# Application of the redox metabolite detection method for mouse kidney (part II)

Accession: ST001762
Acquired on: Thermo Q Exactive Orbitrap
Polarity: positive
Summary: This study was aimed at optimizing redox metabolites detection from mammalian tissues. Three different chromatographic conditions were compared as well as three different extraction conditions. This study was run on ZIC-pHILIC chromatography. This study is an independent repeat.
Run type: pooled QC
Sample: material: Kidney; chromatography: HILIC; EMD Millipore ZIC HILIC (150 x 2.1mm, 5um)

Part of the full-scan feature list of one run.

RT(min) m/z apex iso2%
9.68 332.145 7.4e5 -
9.68 106.050 7.1e5 -
9.68 260.027 5.9e5 -
9.68 347.085 5.4e5 -
9.71 238.045 3.6e6 -
9.71 84.044 1.7e6 -
9.71 309.129 9.0e5 -
9.71 254.019 7.4e5 -
9.71 329.148 7.2e5 -
9.73 74.096 6.8e6 -
9.73 76.039 2.2e6 -
9.73 425.044 5.9e5 -
9.73 453.101 4.9e5 -
9.75 184.063 5.8e5 -
9.78 118.061 3.0e7 -
9.78 216.063 1.5e7 1
9.78 198.052 8.1e5 -
9.78 421.111 6.4e5 -
9.78 431.119 6.3e5 -
9.78 222.029 5.6e5 -
9.80 399.130 1.7e6 -
9.80 184.082 7.5e5 -
9.83 301.127 1.5e6 -
9.83 144.982 8.5e5 -
9.83 965.100 5.1e5 20
9.85 184.073 1.8e8 1
9.85 399.144 1.3e7 4
9.85 505.069 6.2e6 8
9.85 367.139 3.7e6 -
9.85 206.055 2.7e6 -
9.85 560.079 2.3e6 5
9.85 162.076 9.9e5 -
9.85 527.051 5.5e5 -
9.85 88.039 5.2e5 -
9.88 262.050 9.5e6 4
9.88 134.045 5.8e6 1
9.88 116.034 7.0e5 -
9.88 185.071 6.1e5 -
9.88 340.028 4.7e5 -
9.90 448.048 1.2e6 13
9.90 184.083 8.2e5 -
9.90 378.069 5.3e5 -
9.90 184.062 5.2e5 -
9.93 173.021 4.4e6 -
9.93 98.984 4.7e5 -
9.95 176.103 2.9e6 -
9.95 159.076 1.3e6 -
9.95 195.003 1.0e6 -
9.98 259.140 8.4e5 -
9.98 333.140 7.9e5 -
9.98 139.123 7.0e5 -
10.00 399.250 1.3e6 -
10.00 218.150 7.5e5 -
10.04 428.037 4.3e6 3
10.04 178.071 6.5e5 -
10.04 335.063 5.7e5 -
10.07 74.096 7.1e6 -
10.07 450.019 5.2e5 -
10.11 325.043 1.8e6 -
10.11 245.113 4.9e5 -
10.15 276.118 1.2e7 1
10.15 205.082 6.9e6 -
10.15 608.089 2.0e6 4
10.15 300.084 6.9e5 -
10.15 204.086 6.4e5 -
10.15 298.052 6.2e5 10
10.15 298.101 4.9e5 -
10.18 489.115 4.1e6 4
10.18 166.071 2.0e6 -
10.18 272.160 7.3e5 -
10.18 630.071 5.0e5 -
10.22 273.119 7.3e5 -
10.22 176.066 5.8e5 -
10.26 462.129 1.2e6 -
10.26 341.106 5.1e5 -
10.26 319.124 4.7e5 -
10.33 261.144 8.1e5 -
10.40 349.054 4.2e6 2
10.40 241.031 1.1e6 -
10.40 371.036 1.0e6 -
10.40 137.046 8.1e5 -
10.47 234.108 1.5e6 -
10.51 289.150 6.3e5 -
10.51 232.140 5.5e5 -
10.51 284.121 4.7e5 -
10.55 74.096 4.8e6 -
10.55 262.139 3.7e6 1
10.55 164.008 1.5e6 -
10.55 273.119 8.4e5 -
10.55 305.027 8.2e5 -
10.55 246.108 5.4e5 -
10.58 142.026 5.5e6 1
10.58 283.045 1.0e6 -
10.65 314.074 1.0e6 -
10.69 74.096 4.4e6 -
10.69 338.076 9.2e5 -
10.69 142.948 5.6e5 -
10.69 335.135 5.6e5 -
10.80 290.134 4.4e6 -
10.80 276.155 7.0e5 -
10.80 249.144 5.2e5 -
10.84 219.134 2.1e6 -
10.84 247.140 1.1e6 -
10.84 198.097 8.2e5 -
10.87 389.132 1.6e6 -
10.87 305.145 1.5e6 -
10.87 447.067 1.1e6 -
10.87 252.993 7.8e5 -
10.87 319.197 7.1e5 -
10.87 257.089 5.3e5 -
10.91 231.011 1.5e6 -
10.91 285.120 6.4e5 -
10.94 203.052 4.7e6 -
10.94 383.116 2.0e6 3
10.94 289.186 8.0e5 -
10.94 275.160 7.1e5 -
10.98 104.107 5.6e6 -
10.98 319.161 1.4e6 -
10.98 405.009 1.0e6 -
10.98 291.155 1.0e6 -
10.98 584.089 6.0e5 -
11.02 74.096 3.8e6 -
11.02 276.119 5.5e5 -
11.05 484.117 6.1e5 -
11.13 104.107 3.8e7 -
11.16 364.065 4.9e6 2
11.16 358.113 4.7e6 3
11.16 380.095 2.6e6 3
11.16 386.047 9.8e5 -
11.16 396.069 8.5e5 6
11.20 291.130 8.8e5 -
11.20 277.150 4.7e5 -
11.23 309.165 5.2e5 -
11.23 372.545 5.0e5 -
11.25 744.082 2.6e6 6
11.31 258.110 2.7e7 -
11.31 132.077 5.1e6 -
11.31 280.092 2.9e6 -
11.31 162.112 1.3e6 -
11.31 148.060 1.3e6 -
11.31 118.086 1.2e6 -
11.31 130.050 1.2e6 -
11.31 348.070 1.1e6 -
11.31 147.076 9.2e5 -
11.31 136.062 7.3e5 -
11.31 126.022 7.0e5 -
11.31 162.076 6.0e5 -
11.31 104.110 5.3e5 -
11.31 118.061 5.2e5 -
11.34 104.107 7.0e7 -
11.34 277.103 6.5e6 -
11.34 427.095 3.9e6 9
11.34 449.077 1.3e6 -
11.34 123.055 1.0e6 -
11.34 205.118 7.8e5 -
11.34 299.085 7.1e5 -
11.38 104.111 5.8e5 -
11.42 74.096 4.5e6 -
11.45 243.074 5.5e6 1
11.45 265.056 1.3e6 -
11.52 311.102 8.0e5 -
11.74 175.144 9.9e5 -
11.81 613.159 1.5e6 11
12.03 203.150 1.5e6 -
12.14 243.965 1.0e6 5
12.54 298.187 6.7e5 -
12.58 258.110 3.7e6 -
12.58 132.077 1.5e6 -
12.58 162.112 9.8e5 -
12.79 405.009 8.7e5 -
12.79 598.068 8.7e5 5
12.79 603.024 5.4e5 -
12.79 798.956 5.1e5 -
12.83 189.160 5.4e6 -
12.87 116.071 4.9e5 -
12.90 132.077 5.8e5 -
13.01 74.096 3.4e6 -
13.23 258.110 1.8e6 -
13.23 162.112 6.3e5 -
13.41 161.128 1.1e6 -
13.45 258.110 7.7e5 -
13.89 128.953 9.3e5 -
13.99 258.110 8.1e5 -
14.09 74.096 3.5e6 -
14.12 147.113 4.0e6 -
14.12 130.086 1.2e6 -
14.22 74.096 3.9e6 -
14.32 246.181 1.6e6 -
14.59 74.096 4.0e6 -
14.79 175.119 1.9e7 -
14.82 185.127 1.5e6 -
14.87 74.096 3.6e6 -
14.94 74.096 3.7e6 -
15.49 74.096 3.6e6 -
15.77 74.096 3.4e6 -
15.87 74.096 3.6e6 -
16.04 74.096 3.5e6 -
16.54 139.123 7.7e5 -
16.66 74.096 2.8e6 -
17.04 74.096 3.8e6 -
